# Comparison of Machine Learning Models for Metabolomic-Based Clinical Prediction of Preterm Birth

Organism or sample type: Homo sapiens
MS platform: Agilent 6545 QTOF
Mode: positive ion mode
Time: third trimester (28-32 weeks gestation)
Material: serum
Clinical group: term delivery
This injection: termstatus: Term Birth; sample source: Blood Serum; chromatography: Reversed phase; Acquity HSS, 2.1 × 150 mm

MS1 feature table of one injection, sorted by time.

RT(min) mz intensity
5.96 149.059 2.8e3
5.96 105.033 9.3e2
5.96 551.302 8.2e2
5.96 625.375 2.5e3
5.96 374.214 6.6e2
5.97 152.017 2.4e3
5.97 266.172 6.6e2
5.98 626.378 6.6e2
5.99 195.099 2.9e3
5.99 139.111 6.3e2
5.99 326.193 1.8e3
6.00 144.138 1.1e3
6.01 209.078 8.1e2
6.01 217.081 7.5e2
6.02 243.156 1.7e3
6.02 595.328 7.5e2
6.02 669.401 1.2e3
6.03 283.114 1.3e3
6.03 346.195 1.2e3
6.03 265.188 1.1e3
6.04 149.023 3.2e3
6.04 295.150 2.2e3
6.04 271.150 1.7e3
6.04 217.046 9.2e2
6.04 239.028 8.7e2
6.05 464.289 1.4e3
6.05 244.262 8.0e2
6.06 295.189 1.0e3
6.06 259.093 7.4e2
6.07 181.122 1.5e3
6.07 713.426 6.9e2
6.07 321.129 6.2e2
6.07 167.106 6.0e2
6.08 352.172 9.5e2
6.08 389.212 6.4e2
6.09 261.109 1.3e3
6.09 111.080 1.1e3
6.09 327.140 1.6e3
6.09 223.093 1.3e3
6.09 247.153 7.7e2
6.10 229.143 4.0e3
6.10 235.130 2.5e3
6.10 296.183 1.5e3
6.10 368.208 1.2e3
6.10 291.118 1.2e3
6.10 317.192 1.0e3
6.10 163.567 8.8e2
6.11 251.124 1.8e3
6.11 236.126 1.3e3
6.11 289.140 5.9e2
6.12 257.135 7.4e2
6.12 172.133 2.2e3
6.12 193.062 7.8e2
6.12 329.157 7.6e2
6.13 319.114 7.2e2
6.13 287.146 7.0e2
6.13 253.140 2.2e3
6.13 192.099 7.1e2
6.14 178.086 1.8e3
6.14 231.060 7.2e2
6.15 255.120 3.1e3
6.15 141.554 9.0e2
6.15 390.221 1.2e3
6.15 433.239 7.1e2
6.16 295.114 2.9e3
6.16 508.316 1.4e3
6.16 277.104 6.8e2
6.16 301.161 6.6e2
6.16 247.093 6.4e2
6.17 164.107 9.3e2
6.17 339.176 8.8e2
6.18 287.181 1.2e3
6.18 185.116 8.4e2
6.18 285.094 1.9e3
6.19 552.341 1.5e3
6.19 347.158 1.9e3
6.19 412.234 1.1e3
6.19 208.094 1.0e3
6.20 303.119 3.6e3
6.20 125.096 9.4e2
6.20 134.546 7.3e2
6.20 211.094 1.8e3
6.22 265.140 2.1e3
6.23 233.114 2.7e3
6.23 477.265 1.1e3
6.23 312.178 6.4e2
6.23 209.078 1.1e3
6.23 200.164 6.2e2
6.24 244.263 8.9e2
6.24 434.247 8.3e2
6.24 361.218 7.1e2
6.25 279.156 2.1e3
6.25 302.231 1.7e3
6.25 236.128 1.1e3
6.26 327.176 2.4e3
6.26 305.134 1.8e3
6.27 180.048 1.3e3
6.28 237.109 3.7e3
6.28 205.131 7.6e2
6.28 260.125 6.0e2
6.29 337.124 1.6e3
6.29 231.098 1.3e3
6.29 521.291 9.3e2
6.29 205.083 1.8e3
6.29 323.145 1.1e3
6.30 639.390 3.4e3
6.30 264.156 1.7e3
6.30 355.170 1.1e3
6.31 249.109 2.2e3
6.31 275.124 8.0e2
6.31 456.261 6.5e2
6.31 289.102 1.1e3
6.32 227.127 1.7e3
6.32 311.182 8.8e2
6.33 255.120 2.5e3
6.33 640.394 8.6e2
6.33 247.129 6.2e2
6.33 169.086 1.2e3
6.33 149.059 9.9e2
6.33 105.033 9.1e2
6.34 341.156 2.9e3
6.34 223.093 2.4e3
6.34 242.175 1.7e3
6.34 285.166 9.0e2
6.34 247.094 2.3e3
6.34 339.176 2.1e3
6.34 133.065 1.4e3
6.34 326.981 1.1e3
6.34 217.081 6.1e2
6.35 241.104 7.9e2
6.35 253.104 1.2e3
6.35 565.317 9.3e2
6.35 499.249 6.5e2
6.36 363.215 2.4e3
6.36 353.202 1.8e3
6.36 215.103 6.2e2
6.36 683.416 1.9e3
6.37 209.115 2.9e3
6.38 340.208 6.0e2
6.38 299.145 2.6e3
6.39 212.164 1.5e3
6.39 208.074 7.0e2
6.39 353.704 5.9e2
6.40 235.094 3.3e3
6.40 230.174 1.0e3
6.40 190.086 7.3e2
6.41 222.146 3.7e3
6.41 307.150 1.4e3
6.41 609.343 8.2e2
6.41 375.216 2.1e3
6.41 279.119 1.1e3
6.43 285.130 1.4e3
6.43 252.123 1.4e3
6.43 202.081 1.1e3
6.44 727.443 9.7e2
6.44 155.038 9.9e2
6.44 196.064 6.6e2
6.44 121.089 6.3e2
6.44 257.034 6.1e2
6.45 389.249 3.8e3
6.45 229.039 6.8e2
6.45 653.369 6.2e2
6.45 122.096 2.3e3
6.46 243.156 2.8e3
6.46 191.104 2.7e3
6.47 397.229 2.0e3
6.47 195.099 1.0e3
6.47 329.156 1.0e3
6.47 341.192 6.9e2
6.47 309.130 2.2e3
6.48 265.104 9.5e2
6.48 268.224 8.5e2
6.49 397.731 7.4e2
6.49 370.256 6.8e2
6.49 433.275 1.8e3
6.50 367.135 4.1e3
6.51 419.242 1.9e3
6.51 250.141 1.7e3
6.51 289.103 5.9e2
6.51 214.143 7.7e2
6.52 216.195 2.2e3
6.52 244.205 7.3e2
6.52 244.262 9.0e2
6.52 314.231 7.7e2
6.54 477.302 3.3e3
6.54 209.114 1.8e3
6.54 267.155 8.2e2
6.54 339.176 1.7e3
6.54 382.205 6.1e2
6.55 219.174 1.4e3
6.55 157.122 5.9e2
6.55 441.255 1.3e3
6.56 280.187 4.0e3
6.56 194.081 7.0e2
6.56 219.097 7.0e2
6.57 178.099 1.9e3
6.57 235.093 1.1e3
6.58 237.145 3.7e3
6.58 205.122 1.3e3
6.59 521.327 4.2e3
6.59 122.096 2.5e3
6.59 277.176 9.2e2
6.60 463.268 1.1e3
6.61 267.119 3.2e3
6.61 370.258 3.1e3
6.61 263.124 2.2e3
6.61 236.161 7.5e2
6.61 260.221 8.6e2
6.61 311.109 8.1e2
6.61 206.118 7.8e2
6.62 261.169 9.1e2
6.62 485.281 8.6e2
6.62 178.123 6.7e2
6.62 287.182 1.3e3
6.62 305.134 1.1e3
6.62 171.138 8.8e2
6.62 243.158 7.7e2
6.63 285.166 8.7e2
6.63 214.143 8.9e2
6.64 331.207 1.7e3
6.65 352.172 7.8e2
6.65 269.114 7.9e2
6.66 281.135 1.2e3
6.66 310.197 1.7e3
6.66 369.142 1.4e3
6.67 609.380 4.4e3
6.67 566.357 1.1e3
6.67 356.242 8.2e2
6.68 231.098 8.8e2
6.68 241.176 1.2e3
6.68 311.145 1.0e3
6.70 183.101 2.3e3
6.70 123.080 1.4e3
6.70 654.409 9.9e2
6.70 247.129 9.0e2
6.70 331.150 8.9e2
6.71 313.161 2.5e3
6.71 653.406 4.2e3
6.71 119.085 3.9e3
6.72 170.154 4.2e3
6.72 360.210 2.3e3
6.72 327.176 2.1e3
6.73 375.233 2.0e3
6.73 697.432 2.2e3
6.73 238.142 9.2e2
6.73 356.278 8.1e2
6.74 271.114 1.7e3
6.75 295.150 4.5e3
6.75 347.158 8.1e2
6.75 207.098 6.9e2
6.76 301.161 8.9e2
6.76 208.133 2.2e3
6.77 269.171 6.8e2
6.77 382.224 3.0e3
6.77 297.130 1.6e3
6.77 741.458 1.2e3
6.77 579.333 6.5e2
6.78 237.145 2.6e3
6.78 261.109 2.3e3
6.79 237.109 2.5e3
6.79 382.725 9.5e2
6.80 419.259 1.2e3
6.80 227.126 1.0e3
6.80 334.236 9.7e2
6.80 142.122 9.1e2
6.80 404.237 3.0e3
6.80 323.182 1.2e3
6.80 244.262 7.8e2
6.81 785.484 7.7e2
6.81 623.359 7.0e2
6.81 267.120 2.4e3
6.81 112.059 7.8e2
6.82 249.145 2.3e3
6.82 399.197 1.6e3
6.82 231.098 8.8e2
6.82 155.106 8.4e2
6.82 426.250 2.4e3
6.82 217.081 1.6e3
6.83 277.104 1.7e3
6.83 126.549 1.6e3
6.83 345.187 8.7e2
6.83 205.120 6.5e2
6.83 178.123 5.9e2
6.83 234.109 9.0e2
6.84 213.111 1.2e3
6.85 426.751 1.2e3
6.86 370.257 2.7e3
6.86 448.263 2.2e3
6.86 271.189 9.0e2
6.86 289.200 7.1e2
6.86 219.174 1.2e3
6.86 164.077 9.2e2
6.86 235.093 6.7e2
6.87 367.202 6.3e2
6.87 277.140 2.0e3
6.87 667.385 6.2e2
6.88 470.275 1.6e3
6.88 389.213 1.2e3
6.88 463.285 6.3e2
6.89 242.175 1.2e3
6.89 264.157 3.3e3
6.89 337.124 1.7e3
6.89 325.161 7.8e2
6.90 369.141 2.8e3
6.90 263.161 1.9e3
6.91 301.197 1.7e3
6.91 492.289 1.3e3
6.91 514.302 1.1e3
6.91 349.161 6.9e2
6.91 262.141 9.6e2
6.91 295.069 6.6e2
6.92 230.174 1.0e3
6.92 223.130 7.4e2
6.92 355.171 8.8e2
6.92 153.090 8.8e2
6.92 219.097 8.3e2
6.93 241.074 4.2e3
6.93 449.210 2.2e3
6.93 195.137 1.9e3
6.93 222.101 1.7e3
6.93 157.122 1.6e3
6.93 132.549 1.6e3
6.93 302.044 8.7e2
6.93 112.036 7.5e2
6.93 125.096 1.8e3
6.93 271.151 1.5e3
6.93 443.193 1.2e3
6.93 203.127 1.1e3
6.93 142.056 9.1e2
6.93 107.085 8.9e2
6.93 411.227 7.4e2
6.93 287.080 6.4e2
6.93 492.790 6.4e2
6.94 212.019 1.3e3
6.94 282.100 9.7e2
6.94 162.085 7.6e2
6.94 326.050 6.0e2
6.94 490.273 6.0e2
6.94 288.154 1.1e3
6.94 135.080 1.1e3
6.94 180.174 8.7e2
6.94 439.191 7.1e2
6.95 241.119 4.4e3
6.95 209.117 2.4e3
6.95 251.161 1.9e3
6.95 198.185 1.6e3
6.95 536.315 7.0e2
6.96 339.176 1.1e3
6.96 433.239 7.9e2
6.96 291.155 1.2e3
6.97 279.038 2.4e3
6.97 423.197 2.0e3
6.97 268.965 6.4e2
6.97 217.046 8.8e2
6.97 163.038 8.1e2
6.98 158.154 8.4e2
6.98 355.207 6.0e2
6.98 331.207 1.1e3
6.99 193.120 3.4e3
6.99 337.161 2.8e3
6.99 263.130 1.0e3
6.99 273.109 7.3e2
6.99 477.266 6.9e2
6.99 316.247 6.0e2
7.00 128.951 1.4e3
7.00 324.213 9.9e2
7.02 169.086 1.8e3
7.02 96.960 6.3e2
7.02 237.109 1.7e3
7.02 139.111 6.2e2
7.03 123.117 7.0e2
7.03 167.106 6.6e2
7.03 121.101 6.5e2
7.04 253.140 2.0e3
7.04 265.140 1.6e3
7.04 101.950 1.3e3
7.05 173.165 1.0e3
7.05 175.075 6.1e2
7.06 233.114 2.9e3
7.06 337.197 9.4e2
7.07 447.291 1.5e3
7.07 237.165 1.3e3
7.07 255.098 6.2e2
7.08 254.172 8.8e2
7.08 151.075 6.6e2
7.08 291.018 6.1e2
7.08 292.151 1.8e3
7.08 535.343 1.6e3
7.08 189.022 1.3e3
7.08 230.048 1.1e3
7.08 214.180 1.1e3
7.08 491.317 8.2e2
7.08 235.027 7.2e2
7.09 579.369 2.5e3
7.09 221.114 2.1e3
7.09 223.130 1.3e3
7.09 133.064 1.1e3
7.10 623.395 2.9e3
7.10 253.104 1.7e3
7.10 291.119 1.6e3
